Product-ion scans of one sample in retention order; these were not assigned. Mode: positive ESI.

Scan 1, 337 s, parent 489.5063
328.2671 13
435.2405 29
452.1510 22
453.1832 40
455.1565 34
470.1567 29
471.2025 100
472.2515 58
473.2095 68
475.7167 15

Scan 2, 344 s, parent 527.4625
219.1390 27
247.1023 38
281.1225 100
282.1158 15
301.1441 23
346.1529 91
347.1089 18
508.1643 15
510.1689 12
511.2762 10

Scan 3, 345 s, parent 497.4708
226.1175 41
254.1179 24
299.1440 39
350.2354 25
380.2238 50
398.1444 41
469.1979 100
470.2119 38
478.1295 25
479.1383 31

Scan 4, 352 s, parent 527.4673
281.1304 82
329.0954 38
492.2722 38
498.1125 44
499.1808 42
508.1219 95
509.1547 38
509.3056 41
510.1594 100
511.2090 69

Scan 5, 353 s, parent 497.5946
327.1818 59
367.9501 89
439.2193 66
441.1820 87
469.2054 94
478.1943 100
479.0447 98
479.3003 72
480.0757 53
481.1764 92

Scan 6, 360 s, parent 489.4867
279.0760 6
313.0508 10
373.0593 100
374.1041 12
429.1132 32
470.1640 9
471.1370 16
472.1657 12
472.9922 7
473.2438 31

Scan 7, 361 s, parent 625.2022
364.1204 5
460.1445 5
461.2437 3
462.1601 10
463.1336 2
488.1159 100
489.1060 32
490.1084 4
606.1520 3
607.0696 2

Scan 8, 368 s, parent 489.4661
373.0634 29
413.1125 39
431.1489 23
447.1643 25
453.2066 55
470.2138 60
471.1976 100
471.8938 27
472.1590 34
473.2180 69

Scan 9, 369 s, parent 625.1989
463.1420 9
488.1457 100
489.1700 34
605.9099 14
606.2287 26
606.9166 12
607.0991 12
608.0955 26
608.3549 16
609.0800 15

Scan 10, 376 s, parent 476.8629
287.1816 32
325.1794 31
343.2129 31
371.1994 26
423.2821 30
439.2457 24
441.2404 54
457.2321 100
458.2752 37
459.2554 91

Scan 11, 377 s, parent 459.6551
285.1352 10
301.1339 7
313.2504 6
371.2218 6
422.2525 8
423.2280 24
440.2413 14
441.2552 65
442.2768 15
443.2693 100

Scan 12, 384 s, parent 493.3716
247.1335 28
346.1409 82
394.1379 99
395.1315 35
422.1478 43
429.2131 100
430.2609 23
465.2289 83
466.2159 29
474.1978 22

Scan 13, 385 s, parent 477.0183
269.1787 15
287.2101 24
329.1845 19
387.1545 17
439.2317 34
440.2265 18
441.2823 25
457.2346 100
458.2337 36
459.2415 46

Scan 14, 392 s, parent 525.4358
299.1304 7
317.1666 9
327.0723 7
362.1905 37
363.1477 9
426.1370 77
427.1652 18
480.1873 21
497.2161 100
498.2047 27

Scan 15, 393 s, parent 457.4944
283.1178 14
311.1867 11
411.2169 12
412.0606 12
421.2429 34
423.2884 20
438.2036 28
439.2272 87
440.2041 29
441.2528 100

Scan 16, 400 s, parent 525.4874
317.1680 10
362.1389 50
363.1455 9
381.1898 8
426.1546 86
427.1525 25
480.1517 25
497.2047 100
498.2073 21
499.1866 7

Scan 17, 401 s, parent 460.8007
285.1523 6
287.2167 3
313.1656 2
405.2172 3
423.2767 7
424.2625 2
441.2827 11
442.2086 4
443.2874 100
444.2856 35

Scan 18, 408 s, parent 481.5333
318.1128 30
382.0937 21
383.1430 10
410.1970 12
436.2306 20
453.1807 100
454.2100 31
462.2139 11
463.1919 11
465.2250 10

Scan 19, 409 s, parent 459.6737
265.1466 51
283.1387 41
301.1084 17
381.2461 21
423.2593 53
425.2286 30
440.2598 47
441.2918 100
442.2721 28
443.2273 81

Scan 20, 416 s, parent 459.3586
267.1692 26
283.1687 35
285.1966 34
421.2348 34
423.2669 42
439.2904 62
440.2804 36
441.2447 100
442.2093 28
443.2583 33

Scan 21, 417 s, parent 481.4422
294.1548 41
411.1397 80
423.2767 29
424.1755 32
453.2559 67
462.1953 68
463.0577 68
463.3017 38
464.2042 100
465.2173 62

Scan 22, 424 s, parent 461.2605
267.1692 75
269.1682 53
271.2432 55
285.1842 86
337.2057 48
425.2315 76
441.2835 72
442.2547 60
443.2409 100
444.3173 55

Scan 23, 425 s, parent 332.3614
172.1763 10
186.2130 7
202.1850 4
261.1837 7
278.2457 15
279.2361 19
296.2644 100
297.2292 12
313.1284 4
314.2542 29

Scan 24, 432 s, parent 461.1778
313.2242 17
355.1866 15
371.1800 25
423.2294 31
424.2726 26
425.2739 31
441.2567 100
442.2587 43
443.2946 61
444.2513 16

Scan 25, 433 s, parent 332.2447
158.0950 6
172.1696 8
186.1776 9
261.1971 14
278.1821 17
279.2155 30
294.1541 6
296.2337 100
313.2209 14
314.2379 23

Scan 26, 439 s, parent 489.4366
291.0742 11
342.1707 21
346.1037 12
390.1228 66
391.1245 11
429.2234 100
430.2256 29
461.2134 52
462.2027 10
471.2093 14

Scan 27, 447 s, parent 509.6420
311.1133 6
346.1665 37
362.1460 11
365.1553 6
410.1599 85
411.1462 20
464.2294 19
465.2465 8
481.2171 100
482.1996 29

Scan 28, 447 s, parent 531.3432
352.2983 9
360.9792 12
432.1595 9
460.1147 10
503.2397 100
504.2627 22
505.1879 13
512.1932 29
513.1003 9
514.2625 16

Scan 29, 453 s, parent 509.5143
301.1903 6
346.1689 22
362.1625 12
365.1506 5
410.1733 91
411.1386 20
464.2008 20
465.2311 6
481.2142 100
482.2066 24

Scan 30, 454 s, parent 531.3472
342.2374 25
343.3079 22
396.1543 17
482.3975 45
483.3954 34
486.1966 19
503.1869 100
504.2396 20
513.2896 60
514.2672 29

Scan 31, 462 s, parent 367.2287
275.1799 100
279.0226 18
293.1978 15
322.2328 26
330.1714 27
331.2188 24
348.2373 65
349.1758 81
349.8064 19
350.2638 61

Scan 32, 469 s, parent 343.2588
165.0531 11
188.0945 9
240.2467 100
242.2535 16
244.7818 8
283.2284 12
306.2943 8
324.2583 37
325.2330 16
333.2730 8

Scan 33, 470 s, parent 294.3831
133.1368 4
151.1178 4
168.1599 5
179.1825 30
241.1931 4
259.1995 11
275.1803 26
276.1704 13
277.1937 100
278.1583 8

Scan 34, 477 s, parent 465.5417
273.1443 6
318.1430 31
319.1079 5
366.1450 41
367.1752 9
394.0896 7
420.2171 18
421.1675 6
437.2104 100
438.2093 24

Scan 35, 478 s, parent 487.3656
326.2924 17
368.2103 24
384.1366 26
451.2885 22
453.1201 22
459.1880 43
468.2006 36
469.2608 100
470.0594 54
470.3035 50

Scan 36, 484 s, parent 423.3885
167.1474 17
223.1053 30
277.1976 23
293.1249 30
295.1513 100
351.0541 38
369.1600 46
405.2419 36
406.2389 22
407.1664 41

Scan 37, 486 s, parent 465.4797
294.2382 34
318.1122 36
420.2014 43
437.1877 89
438.1864 39
445.9778 34
446.3259 42
447.3009 100
448.2569 84
449.2226 86

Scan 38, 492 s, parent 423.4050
236.0504 22
251.1221 23
338.2033 28
349.1332 28
386.2480 27
387.3185 20
404.2155 20
405.2884 100
406.1864 57
407.2056 31

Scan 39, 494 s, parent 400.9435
183.0506 42
201.0054 100
255.1912 55
286.1182 33
328.9310 35
355.1475 49
356.2543 39
381.2123 52
383.2217 65
384.1942 47

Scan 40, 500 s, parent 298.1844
137.1201 13
179.1547 21
193.2052 16
245.1800 83
263.2308 100
264.2620 23
278.2111 33
279.2050 94
280.1936 43
281.1916 25

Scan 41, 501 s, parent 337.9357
180.1210 9
194.1002 100
195.0165 10
208.0958 100
209.1140 19
293.0007 11
318.1675 18
319.2779 24
320.1382 10
321.1844 14

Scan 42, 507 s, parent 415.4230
119.1114 100
120.1505 11
127.0650 6
133.1561 11
247.0016 6
277.1008 10
278.9982 5
295.0716 36
397.1331 14
398.2116 4

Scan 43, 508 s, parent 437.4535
200.1158 16
231.2405 7
303.0869 100
304.0741 22
334.0531 8
396.1469 10
407.1454 12
415.9287 6
420.2754 6
427.4915 7

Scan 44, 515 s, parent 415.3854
119.1244 100
120.0961 6
133.1270 11
151.0028 8
247.0666 11
252.1414 8
277.1106 13
295.0769 37
396.2108 9
397.2053 21

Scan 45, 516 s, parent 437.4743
252.2093 25
261.1208 34
282.1982 26
303.1078 100
325.2306 26
395.2596 26
418.2753 62
419.0721 77
419.2995 71
420.2100 70

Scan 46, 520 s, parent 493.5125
247.1153 6
301.1779 9
346.1809 37
347.1068 7
394.1500 82
395.1542 26
448.2212 23
449.1989 7
465.2282 100
466.2055 21

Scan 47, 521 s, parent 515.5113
283.2012 12
353.1035 12
396.1010 18
398.1754 9
444.1436 12
487.2204 100
488.2707 33
496.2752 10
497.3160 9
498.1508 11

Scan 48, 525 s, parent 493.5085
287.0745 6
301.1839 8
346.1731 33
347.1853 7
394.1440 73
395.1294 18
448.2186 18
449.2032 7
465.2349 100
466.2274 28

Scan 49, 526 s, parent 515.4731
309.1586 24
396.1347 19
444.1681 12
469.0448 12
471.0950 12
487.2292 100
488.1608 27
496.2910 25
497.2447 40
498.1523 11

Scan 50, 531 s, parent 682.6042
478.1582 5
495.2191 7
512.2302 6
513.2008 100
514.1838 35
646.3549 11
647.2827 11
663.3703 4
664.2548 5
665.3666 8

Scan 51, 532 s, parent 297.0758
161.1148 5
165.1420 9
195.1554 5
233.1806 13
243.1737 23
261.2031 38
277.2239 10
278.2273 6
279.2289 100
280.2130 14

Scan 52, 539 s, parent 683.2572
369.0832 37
483.2043 38
513.1889 38
555.2205 38
569.1393 48
663.3325 75
663.8161 41
664.3661 72
665.2800 100
666.2960 89

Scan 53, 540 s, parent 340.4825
155.1559 100
156.1547 8
184.1604 7
186.2262 97
200.1697 19
279.1311 6
320.1859 8
321.1377 7
322.1745 9
333.0536 5

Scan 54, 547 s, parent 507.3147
360.1519 30
361.1641 11
394.1508 51
395.1645 13
408.1319 44
462.2314 19
479.2444 100
480.2419 27
488.2649 31
489.2659 13

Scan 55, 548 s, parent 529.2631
449.1526 19
483.1340 18
501.2339 100
502.1956 35
509.3510 29
509.9311 21
510.3250 48
511.1537 20
512.1969 16
513.3598 23

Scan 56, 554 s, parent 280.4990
147.1480 8
149.1551 8
151.1776 6
163.1596 8
165.1536 8
189.2120 7
245.2085 85
246.2255 18
263.2233 100
264.2374 17

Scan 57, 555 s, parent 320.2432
174.9960 64
220.0221 34
229.1119 45
259.0846 46
285.0659 38
300.1844 48
302.3655 32
302.9595 30
303.1888 100
318.1484 46

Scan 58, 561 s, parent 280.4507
135.1621 7
149.1006 7
161.1642 11
165.1632 10
175.1867 7
189.1958 8
245.2138 79
246.1950 18
263.2312 100
264.2192 19

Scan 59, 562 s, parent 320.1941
123.1469 28
220.0906 40
233.2094 67
239.8059 77
247.1467 50
273.2252 63
276.9905 39
297.7797 41
301.1749 25
318.2095 100

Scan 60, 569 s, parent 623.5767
295.1063 11
369.1638 37
423.1856 100
424.1067 27
477.1765 30
495.1932 43
551.1950 65
552.1475 22
569.1651 50
570.1627 16

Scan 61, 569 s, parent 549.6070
299.1548 2
343.1938 100
344.1583 15
345.1866 4
392.1600 10
393.1605 97
394.1941 15
395.1700 8
486.2058 5
488.1786 7

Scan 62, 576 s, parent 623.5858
349.1294 100
369.1467 41
419.1556 56
423.1689 48
469.1239 82
551.1777 51
569.1958 43
604.2379 48
605.2715 48
606.2346 45

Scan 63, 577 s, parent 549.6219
343.2044 95
344.2278 19
392.1580 10
393.1612 100
394.1493 10
486.2552 49
487.1699 23
504.0176 6
531.2512 10
533.2301 11

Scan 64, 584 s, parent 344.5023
120.1229 100
137.1780 8
225.1161 10
240.2003 6
244.9687 9
268.2628 9
300.2951 81
301.2519 7
313.0531 6
327.1159 7

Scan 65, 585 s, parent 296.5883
170.1384 4
179.1793 3
233.1550 3
243.1601 14
244.1818 3
261.1857 17
262.2185 3
278.2177 4
279.2007 100
280.2067 16

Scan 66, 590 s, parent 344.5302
120.1450 100
163.0754 81
186.1965 29
187.1915 29
244.8264 20
268.3153 19
300.3764 68
301.2400 21
325.1988 20
342.3651 24

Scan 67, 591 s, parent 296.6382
149.1787 8
151.1728 8
177.1932 7
233.2128 60
243.2075 36
261.2051 52
262.2576 9
278.2733 10
279.2159 100
280.2044 17

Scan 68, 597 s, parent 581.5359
243.0844 30
271.0916 21
287.1368 33
315.1723 34
331.1691 84
347.1207 24
375.1542 25
469.1793 100
470.2056 41
509.1812 31

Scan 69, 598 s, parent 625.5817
243.0498 43
286.9623 33
331.0966 46
375.1443 100
376.1445 39
391.1521 33
419.2041 44
513.2418 95
514.2001 40
553.3505 33

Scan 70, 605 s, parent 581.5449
287.0987 37
303.0287 36
331.2477 57
375.1806 98
469.2247 100
470.2701 49
509.1897 56
562.3369 77
564.3685 66
565.2245 49

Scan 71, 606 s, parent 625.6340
349.1674 76
375.1470 65
419.1426 77
513.2456 100
552.3579 92
553.2961 47
606.2761 93
607.2629 88
608.2147 88
609.1210 55

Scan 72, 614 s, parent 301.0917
111.1468 21
193.1687 24
245.1105 100
246.1224 51
255.1157 21
263.1495 28
264.1744 25
281.1425 17
282.1497 25
283.1385 19

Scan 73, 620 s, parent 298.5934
121.0212 16
144.9904 21
189.1156 27
257.3030 38
262.1018 19
268.2243 47
270.2719 30
271.2365 17
279.2682 100
280.1881 26

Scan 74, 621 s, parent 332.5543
189.0434 11
240.2834 100
241.2619 10
243.2316 6
253.1867 34
271.1516 61
272.1862 10
313.1818 14
314.1510 6
315.2105 8

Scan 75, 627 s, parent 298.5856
172.1156 19
184.9663 11
212.2058 20
245.1776 33
262.0417 15
262.2772 15
263.2433 48
279.2327 100
280.2757 38
281.2520 15

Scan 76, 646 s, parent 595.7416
243.0890 20
331.1395 28
375.1898 24
469.2141 87
509.2164 100
510.2025 31
576.3099 32
577.3040 33
578.3311 49
579.3369 57

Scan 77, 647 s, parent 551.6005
236.1310 24
271.1782 21
273.1094 22
287.0898 29
299.1199 25
300.1784 33
394.2008 28
425.2068 100
426.2247 30
465.2030 72

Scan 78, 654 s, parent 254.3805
109.1435 6
114.1344 8
121.1251 8
123.1507 8
149.1395 19
163.1713 16
219.2007 100
220.2816 9
237.2029 68
238.2326 8

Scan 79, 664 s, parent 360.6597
268.3000 100
269.2214 17

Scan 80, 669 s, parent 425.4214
281.1157 10
309.1264 4
327.1103 3
365.1794 100
366.1289 21
367.2026 3
383.2335 3
389.2548 3
407.2551 11
408.2874 7

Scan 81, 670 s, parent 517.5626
315.0844 59
362.0490 91
413.2762 53
459.2466 50
472.1376 52
498.2327 90
499.2144 87
500.2904 100
501.0305 48
501.3509 81

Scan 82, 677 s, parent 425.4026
281.1027 9
283.2006 4
301.1273 4
325.2476 4
365.1793 100
366.1893 17
378.3468 4
406.2759 9
407.2460 31
408.1741 7

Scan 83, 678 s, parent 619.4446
437.2005 19
499.3192 100
500.3225 32
539.3376 37
540.2659 12
575.4745 11
600.4368 35
602.3903 23
603.2473 12
617.4099 15

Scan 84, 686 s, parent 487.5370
305.1446 100
375.1426 13
377.2147 11
428.3563 12
468.1829 18
469.2069 11
470.1200 12
470.3791 18
471.2473 9
478.2758 14

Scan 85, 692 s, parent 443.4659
261.1110 100
321.1442 19
395.2191 13
399.3610 15
407.1991 31
408.2093 14
409.2871 27
424.3271 16
425.2652 83
426.2700 33

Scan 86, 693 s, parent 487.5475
305.1188 73
333.1742 31
375.2337 30
441.3660 26
445.0760 27
451.2724 39
468.4140 45
469.2424 73
470.3443 100
471.2893 32

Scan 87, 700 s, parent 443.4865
283.1176 8
301.1108 7
315.2555 11
361.1379 13
397.2079 8
407.2429 13
424.2394 44
425.2693 100
426.2423 26
427.1857 7

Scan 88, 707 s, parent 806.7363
266.0993 4
284.0926 4
384.1696 46
385.1655 21
402.1841 6
545.2225 25
546.2201 14
645.2541 100
646.2419 53
647.2117 10

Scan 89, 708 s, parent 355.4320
154.1939 21
163.0573 26
308.1675 34
319.1916 30
321.3555 36
332.9298 24
336.2704 35
337.2064 100
338.2984 90
339.3607 24

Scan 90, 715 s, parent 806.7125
384.1714 57
385.1982 13
545.1823 25
546.1969 11
645.2473 100
646.2476 54
647.2194 11
747.4918 13
786.1951 15
787.4814 16

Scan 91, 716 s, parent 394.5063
251.1361 40
269.1924 30
293.2616 26
311.2299 78
318.2792 26
325.2254 18
335.1740 15
336.3234 14
376.2320 19
377.2943 100

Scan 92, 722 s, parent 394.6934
251.2043 28
267.1265 23
269.2049 34
293.2091 25
307.2312 20
311.2083 90
325.2909 19
375.3173 38
376.3424 17
377.2827 100

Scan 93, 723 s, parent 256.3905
102.1317 100
116.1216 23
159.2002 41
172.1487 20
173.0754 18
187.2058 81
199.1947 32
219.2427 27
220.1470 27
237.2121 93

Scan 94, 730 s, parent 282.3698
135.1408 17
149.1322 26
163.1680 16
165.1169 12
177.1634 17
191.2222 12
247.2434 99
248.2676 23
265.2296 100
266.2266 15

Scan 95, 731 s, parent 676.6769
336.1533 77
337.1954 13
350.2062 36
354.1382 12
463.2119 18
464.1992 11
481.3392 11
549.2135 39
563.2712 100
564.2908 43

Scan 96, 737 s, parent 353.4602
149.1466 15
223.1155 16
315.8973 47
317.2896 16
319.3488 31
332.0218 16
334.0994 100
335.1774 50
335.3611 18
337.2404 17

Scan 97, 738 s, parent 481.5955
355.1893 100
356.1646 24
407.1463 11
408.8566 3
409.1382 6
463.1529 5

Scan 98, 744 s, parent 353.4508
226.1438 18
290.2093 18
296.1608 18
309.1962 17
313.2281 14
316.3080 20
317.2360 16
324.3346 18
334.1839 100
335.3073 49

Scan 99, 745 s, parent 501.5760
194.2406 28
332.2266 27
342.3032 41
456.4673 30
457.3732 67
462.0302 37
465.2187 44
482.3430 73
483.1627 50
484.2215 100

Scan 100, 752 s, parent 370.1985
128.0787 23
238.2394 45
276.2214 26
294.3000 46
295.2179 20
312.2680 56
320.3299 27
336.3265 100
338.3273 50
368.4397 53

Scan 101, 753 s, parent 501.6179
261.1115 23
305.1189 35
438.3686 22
455.2207 19
456.3312 28
457.4004 20
482.3451 99
483.3165 74
484.4126 100
485.3675 46

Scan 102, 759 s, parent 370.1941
228.2200 14
238.2322 16
252.2611 25
294.2804 15
313.3503 13
325.2835 13
336.2979 54
350.2231 28
354.1619 20
368.4215 100

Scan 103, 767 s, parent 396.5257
278.3277 46
302.3055 20
318.2827 22
320.2796 100
336.3311 24
338.2485 64
360.3507 36
362.3650 73
363.3675 27
378.2888 31

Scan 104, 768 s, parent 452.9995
309.1650 22
325.1956 16
410.2873 23
411.2443 52
413.2333 100
431.7593 14
432.4989 17
432.8087 14
433.1618 14
433.8491 12

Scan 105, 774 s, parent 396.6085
128.1609 35
251.2103 34
278.2648 37
311.1985 79
320.3226 36
336.3396 34
338.2634 59
362.3773 46
377.2885 100
378.3180 35

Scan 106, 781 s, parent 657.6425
301.1780 3
331.2229 12
349.1339 6
375.2007 100
376.1860 31
447.2168 4
504.1735 3
569.4472 6
570.3361 4
638.9966 4

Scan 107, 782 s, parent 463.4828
194.1247 25
298.9623 28
333.3175 28
355.1467 100
355.3242 37
356.1632 44
444.1882 33
444.4890 24
445.2474 53
447.2973 43

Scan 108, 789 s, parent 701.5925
419.2260 29
420.1631 15
527.3357 15
663.3010 11
664.5349 22
665.3521 21
682.6332 100
683.6064 62
684.4864 18
699.4816 20

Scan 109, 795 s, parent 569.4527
287.1197 30
316.2990 70
317.3387 100
318.3409 19
371.2033 19
388.2160 21
550.5205 23
551.3292 35
567.5765 23
569.4535 32

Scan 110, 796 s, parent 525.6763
268.2871 52
270.2096 100
283.2636 91
296.2764 46
327.1840 52
464.2931 37
506.2671 52
507.3311 57
508.2958 48
509.1585 42

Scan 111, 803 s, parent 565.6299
181.0328 35
195.0609 37
281.2789 26
316.3364 67
317.2264 100
333.2592 56
340.2836 89
341.2798 48
387.2589 71
387.7095 34

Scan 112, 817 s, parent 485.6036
197.2446 37
255.1606 67
256.0523 55
346.1781 43
376.2405 38
400.2722 43
418.7407 47
445.1956 55
466.3835 51
483.3866 100

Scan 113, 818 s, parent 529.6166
216.1155 53
284.2399 66
302.1876 61
302.9937 82
316.2007 59
343.0535 53
485.3018 71
488.8967 68
509.8031 45
512.4182 100

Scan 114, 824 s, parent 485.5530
232.1963 65
283.2700 63
295.2401 77
305.1826 63
315.1238 100
439.2380 76
443.2670 67
466.3200 82
467.2545 61
469.2043 60

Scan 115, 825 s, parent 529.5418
270.2397 94
271.3208 100
272.2433 24
284.1907 29
301.2541 39
483.2065 51
484.3135 25
510.3262 35
511.3728 31
512.3337 36

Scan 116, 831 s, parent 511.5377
255.1830 17
323.3928 8
327.1395 10
456.4280 9
464.2918 17
465.2470 8
477.3684 20
492.2430 18
493.3137 16
509.6074 100

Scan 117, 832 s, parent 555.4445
296.2904 61
297.2220 52
302.3030 100
330.3564 65
371.2036 40
509.2296 51
520.5797 50
538.3201 39
539.3635 39
553.4340 41

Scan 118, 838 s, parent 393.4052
112.9471 9
149.0409 93
150.0134 11
167.0137 25
260.1444 9
260.7856 13
279.0712 54
280.0529 8
281.1288 100
282.2140 13

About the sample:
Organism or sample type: Fungi
MS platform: amaZon X
Preparation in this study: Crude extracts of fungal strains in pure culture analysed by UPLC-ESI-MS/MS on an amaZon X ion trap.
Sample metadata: method: UPLC-ESI-MS/MS, amaZon X; material: crude extract of pure fungal culture; setting: root endosphere isolate
Dataset: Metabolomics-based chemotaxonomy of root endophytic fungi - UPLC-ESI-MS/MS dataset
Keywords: Endophytes, Fungi
